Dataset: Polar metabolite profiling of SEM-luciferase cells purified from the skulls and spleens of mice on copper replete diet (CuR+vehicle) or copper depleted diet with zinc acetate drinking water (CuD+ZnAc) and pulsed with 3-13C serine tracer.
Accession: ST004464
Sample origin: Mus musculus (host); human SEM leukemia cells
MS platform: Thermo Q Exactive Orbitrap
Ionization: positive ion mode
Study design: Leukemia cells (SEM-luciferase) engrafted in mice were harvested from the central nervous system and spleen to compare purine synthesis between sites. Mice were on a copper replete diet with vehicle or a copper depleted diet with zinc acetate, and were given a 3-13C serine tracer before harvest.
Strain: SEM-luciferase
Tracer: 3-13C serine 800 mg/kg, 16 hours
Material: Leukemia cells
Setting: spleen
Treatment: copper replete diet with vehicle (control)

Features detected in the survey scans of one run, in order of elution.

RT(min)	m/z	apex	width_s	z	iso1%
6.19	366.035	1.5e5	16	-	-
6.19	266.076	1.5e5	14	-	-
6.19	762.562	1.4e5	35	-	-
6.19	126.127	9.2e4	13	-	-
6.21	499.037	4.1e5	18	-	-
6.21	149.044	3.0e5	17	-	-
6.21	305.130	1.2e5	39	-	-
6.21	230.135	1.1e5	6	-	-
6.21	132.065	1.0e5	8	-	-
6.23	702.979	4.3e5	20	1	36
6.23	207.016	2.5e5	82	-	-
6.23	812.582	2.0e5	31	-	-
6.23	144.157	1.8e5	73	-	-
6.23	349.060	1.8e5	20	-	-
6.23	233.910	1.5e5	17	-	-
6.23	244.148	1.4e5	76	-	-
6.23	473.235	1.3e5	59	-	-
6.23	556.408	1.3e5	125	-	-
6.23	234.144	1.3e5	64	-	-
6.23	263.184	1.2e5	9	-	-
6.23	448.338	1.2e5	22	-	-
6.23	164.143	1.1e5	10	-	-
6.23	446.359	1.1e5	34	-	-
6.25	173.081	4.6e5	15	-	-
6.25	141.018	4.1e5	20	-	-
6.25	227.209	3.7e5	80	-	-
6.25	260.069	2.8e5	22	-	-
6.25	155.033	2.4e5	22	-	-
6.25	150.997	2.2e5	13	-	-
6.25	577.061	2.1e5	12	-	-
6.25	283.069	1.5e5	60	-	-
6.25	143.081	1.4e5	57	-	-
6.25	200.127	1.2e5	15	-	-
6.25	338.143	1.2e5	8	-	-
6.25	199.059	1.2e5	12	-	-
6.25	349.023	1.2e5	6	-	-
6.25	299.150	1.2e5	15	-	-
6.25	283.181	1.1e5	14	-	-
6.25	114.127	1.0e5	9	-	-
6.27	142.095	5.6e5	15	-	-
